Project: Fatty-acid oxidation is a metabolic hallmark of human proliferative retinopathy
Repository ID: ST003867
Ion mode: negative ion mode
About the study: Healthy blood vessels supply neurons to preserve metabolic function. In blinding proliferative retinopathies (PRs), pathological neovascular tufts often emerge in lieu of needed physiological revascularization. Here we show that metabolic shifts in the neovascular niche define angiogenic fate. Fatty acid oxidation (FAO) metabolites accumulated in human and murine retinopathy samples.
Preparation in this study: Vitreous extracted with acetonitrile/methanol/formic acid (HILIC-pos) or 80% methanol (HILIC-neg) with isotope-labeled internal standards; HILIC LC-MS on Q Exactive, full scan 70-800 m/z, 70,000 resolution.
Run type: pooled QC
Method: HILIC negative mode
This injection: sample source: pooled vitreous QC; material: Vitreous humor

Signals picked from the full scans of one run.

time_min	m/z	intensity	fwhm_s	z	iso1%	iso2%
1.25	146.966	1.8e5	12	-	-	-
1.25	175.051	1.6e5	1	-	-	-
1.25	247.041	6.0e5	63	-	-	-
1.25	142.999	2.6e5	7	-	-	-
1.26	197.068	1.4e6	10	-	-	-
1.26	100.934	1.2e6	2	-	-	-
1.26	115.004	1.0e6	4	1	3	-
1.26	83.014	4.6e5	5	-	-	-
1.26	149.082	2.0e5	10	-	-	-
1.27	105.019	2.2e5	18	-	-	-
1.27	133.051	2.1e5	10	-	-	-
1.27	163.007	1.4e5	2	-	-	-
1.28	155.002	4.1e5	46	-	-	-
1.28	221.085	1.4e5	6	-	-	-
1.28	113.055	8.5e5	4	-	-	-
1.28	109.996	7.9e5	12	-	-	-
1.28	71.014	6.7e5	3	-	-	-
1.28	181.054	1.7e5	9	-	-	-
1.28	110.993	5.0e5	3	-	-	-
1.28	267.054	2.6e5	8	-	-	-
1.28	78.967	2.1e5	3	-	-	-
1.28	96.977	2.0e5	5	-	-	-
1.28	112.047	1.6e5	11	-	-	-
1.29	101.024	1.2e6	4	-	-	-
1.29	111.009	9.6e5	10	1	4	-
1.29	173.009	6.7e5	11	1	11	-
1.29	113.022	6.0e5	6	-	-	-
1.29	267.108	5.9e5	12	-	-	-
1.29	261.057	2.4e5	13	-	-	-
1.29	175.051	2.1e5	3	-	-	-
1.29	178.087	1.8e5	30	-	-	-
1.29	127.004	1.7e5	7	-	-	-
1.29	111.001	1.5e5	10	-	-	-
1.29	212.058	1.4e5	4	-	-	-
1.29	99.009	1.3e6	10	-	-	-
1.29	100.934	1.2e6	4	-	-	-
1.29	119.017	8.2e5	12	-	-	-
1.29	115.921	2.0e5	17	-	-	-
1.29	91.985	1.9e5	6	-	-	-
1.29	117.001	1.7e5	11	-	-	-
1.29	116.929	1.4e5	7	-	-	-
1.30	75.009	1.3e6	5	-	-	-
1.30	217.073	2.6e5	8	-	-	-
1.30	133.014	2.0e5	10	-	-	-
1.30	190.992	1.6e5	13	-	-	-
1.30	130.058	1.4e5	6	-	-	-
1.30	175.036	2.1e5	8	-	-	-
1.31	113.055	1.1e6	2	-	-	-
1.31	121.051	8.1e5	2	-	-	-
1.31	128.055	5.7e5	8	-	-	-
1.31	143.035	4.1e5	17	-	-	-
1.31	96.977	2.0e5	1	-	-	-
1.31	90.028	1.3e5	5	-	-	-
1.31	110.993	5.1e5	4	-	-	-
1.31	511.328	1.4e5	2	-	-	-
1.32	95.980	3.3e5	16	-	-	-
1.32	130.023	2.6e5	7	1	14	-
1.32	78.967	1.9e5	6	-	-	-
1.32	212.058	1.3e5	3	-	-	-
1.32	163.007	3.1e5	3	-	-	-
1.32	101.934	1.9e5	6	-	-	-
1.32	103.040	1.9e5	14	-	-	-
1.32	148.989	1.7e5	20	-	-	-
1.32	190.999	1.3e5	6	-	-	-
1.33	101.024	1.7e6	2	-	-	-
1.33	135.066	7.4e5	11	-	-	-
1.33	308.074	1.8e5	13	-	-	-
1.33	241.012	1.7e5	7	-	-	-
1.33	163.053	1.5e5	3	-	-	-
1.33	233.030	1.5e5	10	-	-	-
1.33	207.087	1.1e6	12	1	12	-
1.34	119.017	8.1e5	3	-	-	-
1.34	71.014	7.6e5	4	-	-	-
1.34	83.014	4.1e5	3	-	-	-
1.34	221.067	2.6e5	11	-	-	-
1.34	113.055	1.2e6	2	1	8	-
1.34	212.062	2.8e5	13	-	-	-
1.35	75.009	1.4e6	4	-	-	-
1.35	121.051	1.4e6	2	-	-	-
1.35	173.046	1.6e5	8	-	-	-
1.35	130.087	1.4e5	6	-	-	-
1.35	202.072	2.7e5	14	-	-	-
1.35	195.088	2.1e5	9	-	-	-
1.35	176.976	2.0e5	22	-	-	-
1.35	161.046	1.0e6	11	-	-	-
1.35	112.056	3.1e5	11	-	-	-
1.35	112.048	2.7e5	7	-	-	-
1.35	175.051	2.3e5	6	-	-	-
1.35	124.012	1.9e5	8	-	-	-
1.36	100.934	1.1e6	3	-	-	-
1.36	283.051	2.6e5	14	-	-	-
1.36	77.970	2.5e5	13	-	-	-
1.36	246.081	3.8e5	11	-	-	-
1.36	96.977	2.2e5	5	-	-	-
1.36	212.058	1.5e5	2	-	-	-
1.36	134.973	1.3e5	12	-	-	-
1.37	71.014	9.3e5	2	-	-	-
1.37	110.993	4.7e5	4	-	-	-
1.37	155.947	2.0e5	7	-	-	-
1.37	115.004	1.6e5	2	-	-	-
1.38	281.055	7.9e5	11	1	13	-
1.38	174.041	2.6e5	9	-	-	-
1.38	253.093	2.3e5	13	-	-	-
1.38	115.040	2.1e5	31	-	-	-
1.38	207.051	1.6e5	5	-	-	-
1.38	71.014	9.8e5	5	-	-	-
1.38	119.017	8.4e5	2	-	-	-
1.38	109.996	6.9e5	5	-	-	-
1.38	212.061	2.6e5	2	-	-	-
1.38	227.067	2.4e5	10	-	-	-
1.38	145.051	2.1e5	15	-	-	-
1.39	125.036	5.1e5	22	-	-	-
1.39	163.007	4.0e5	5	-	-	-
1.39	113.049	3.8e5	13	-	-	-
1.39	163.054	3.1e5	2	-	-	-
1.39	125.009	1.3e5	1	-	-	-
1.39	84.009	2.7e5	12	-	-	-
1.39	85.027	1.4e5	3	-	-	-
1.39	100.934	1.1e6	1	-	-	-
1.39	193.072	3.8e5	12	-	-	-
1.40	166.080	2.7e5	12	-	-	-
1.41	83.014	3.7e5	6	-	-	-
1.41	163.056	2.7e5	3	-	-	-
1.41	287.028	1.4e5	15	-	-	-
1.41	175.037	1.4e5	4	-	-	-
1.42	113.055	1.2e6	2	-	-	-
1.42	100.934	8.8e5	6	-	-	-
1.42	129.031	6.8e5	8	-	-	-
1.44	151.040	7.3e5	5	1	11	-
1.44	339.112	5.1e5	18	-	-	-
1.44	181.018	2.0e5	15	-	-	-
1.44	175.035	1.6e5	4	-	-	-
1.44	199.038	1.3e6	15	-	-	-
1.44	119.017	6.0e5	19	-	-	-
1.44	353.128	4.5e5	18	-	-	-
1.45	241.039	4.9e5	18	-	-	-
1.46	90.986	1.2e6	9	-	-	-
1.46	123.012	1.5e6	6	-	-	-
1.46	71.014	8.4e5	3	1	3	-
1.47	121.051	1.5e6	2	-	-	-
1.47	201.035	4.5e5	15	1	8	-
1.47	212.061	3.1e5	9	-	-	-
1.47	293.055	1.6e5	7	-	-	-
1.47	210.070	1.5e5	9	-	-	-
1.47	134.973	1.3e5	2	-	-	-
1.47	233.155	1.1e6	5	1	17	-
1.47	222.098	4.3e5	20	-	-	-
1.47	265.075	2.1e5	14	-	-	-
1.47	110.993	1.9e5	17	-	-	-
1.48	251.083	1.8e5	5	-	-	-
1.48	154.947	1.2e6	16	-	-	-
1.49	94.981	1.7e6	2	-	-	-
1.49	143.035	3.3e5	3	-	-	-
1.50	76.970	1.3e6	2	-	-	-
1.50	257.078	6.1e5	13	-	-	-
1.50	163.054	2.9e5	4	-	-	-
1.50	264.160	6.4e5	6	-	-	-
1.50	212.089	3.5e5	38	-	-	-
1.50	224.027	2.6e5	16	-	-	-
1.50	100.934	7.0e5	1	-	-	-
1.50	225.025	2.3e5	18	-	-	-
1.51	321.101	1.9e5	13	-	-	-
1.51	121.051	1.2e6	4	-	-	-
1.51	163.054	2.6e5	6	-	-	-
1.52	147.030	5.0e5	16	-	-	-
1.52	113.024	1.5e6	12	-	-	-
1.52	111.020	5.0e5	5	-	-	-
1.52	143.035	4.8e5	2	-	-	-
1.53	185.043	5.2e5	15	-	-	-
1.53	285.119	2.2e5	11	-	-	-
1.53	212.095	1.4e5	2	-	-	-
1.54	209.067	1.4e6	16	-	-	-
1.54	245.064	5.4e5	15	-	-	-
1.54	137.036	3.4e5	19	-	-	-
1.54	224.032	3.3e5	18	-	-	-
1.54	163.068	3.1e5	15	-	-	-
1.54	131.035	7.3e5	13	-	-	-
1.54	301.006	3.5e5	15	-	-	-
1.54	187.038	1.6e5	3	-	-	-
1.54	111.020	9.4e5	1	-	-	-
1.54	329.135	2.1e5	12	-	-	-
1.54	258.056	2.0e5	13	-	-	-
1.54	283.078	1.8e5	11	-	-	-
1.54	267.046	1.8e5	9	-	-	-
1.55	143.035	6.0e5	2	-	-	-
1.55	100.934	6.9e5	4	-	-	-
1.55	83.014	2.7e5	8	-	-	-
1.56	71.014	1.4e6	4	-	-	-
1.56	371.138	2.8e5	16	-	-	-
1.57	239.079	1.8e5	11	-	-	-
1.59	256.059	5.3e5	20	-	-	-
1.59	163.055	2.2e5	7	-	-	-
1.59	114.028	1.4e5	4	-	-	-
1.59	175.035	1.3e5	4	-	-	-
1.59	143.046	1.9e5	16	-	-	-
1.60	76.970	1.2e6	1	-	-	-
1.60	129.019	2.2e5	6	-	-	-
1.60	125.024	1.6e5	3	-	-	-
1.60	119.035	1.0e6	7	-	-	-
1.60	211.082	1.9e5	14	-	-	-
